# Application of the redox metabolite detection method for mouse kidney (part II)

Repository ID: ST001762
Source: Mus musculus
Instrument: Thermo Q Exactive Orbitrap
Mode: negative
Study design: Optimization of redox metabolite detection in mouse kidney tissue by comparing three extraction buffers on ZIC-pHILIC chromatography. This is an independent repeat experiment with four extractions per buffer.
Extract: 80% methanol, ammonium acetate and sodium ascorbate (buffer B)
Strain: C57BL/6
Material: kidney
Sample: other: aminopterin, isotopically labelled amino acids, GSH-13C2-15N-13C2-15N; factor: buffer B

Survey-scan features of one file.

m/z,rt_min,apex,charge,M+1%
163.025,6.52,7.8e4,-,-
76.012,6.52,5.5e4,-,-
207.004,6.55,1.5e5,-,-
136.040,6.55,1.5e5,-,-
199.098,6.55,1.3e5,-,-
417.571,6.55,6.3e4,-,-
294.993,6.55,5.9e4,-,-
170.997,6.55,5.1e4,-,-
161.046,6.55,4.7e4,-,-
283.078,6.57,1.2e5,-,-
242.078,6.57,1.2e5,-,-
189.088,6.60,1.7e5,-,-
132.030,6.60,8.3e4,-,-
192.023,6.60,7.5e4,-,-
183.103,6.60,6.7e4,-,-
180.958,6.60,5.6e4,-,-
217.108,6.62,1.7e5,-,-
145.123,6.62,7.4e4,-,-
94.977,6.62,7.1e4,-,-
151.019,6.62,7.0e4,-,-
316.151,6.62,6.8e4,-,-
221.067,6.62,4.9e4,-,-
164.064,6.65,8.9e4,-,-
223.028,6.65,8.0e4,-,-
360.888,6.65,6.3e4,-,-
259.130,6.67,3.5e5,1,12
258.921,6.67,1.8e5,-,-
244.065,6.67,6.3e4,-,-
312.914,6.67,6.0e4,-,-
125.900,6.67,5.2e4,-,-
91.040,6.70,6.5e4,-,-
180.034,6.70,6.3e4,-,-
263.041,6.70,5.6e4,-,-
254.220,6.70,4.9e4,-,-
420.855,6.70,4.8e4,-,-
152.023,6.72,2.2e5,-,-
293.114,6.72,1.2e5,-,-
151.032,6.72,1.0e5,-,-
233.030,6.72,8.7e4,-,-
194.940,6.72,8.2e4,-,-
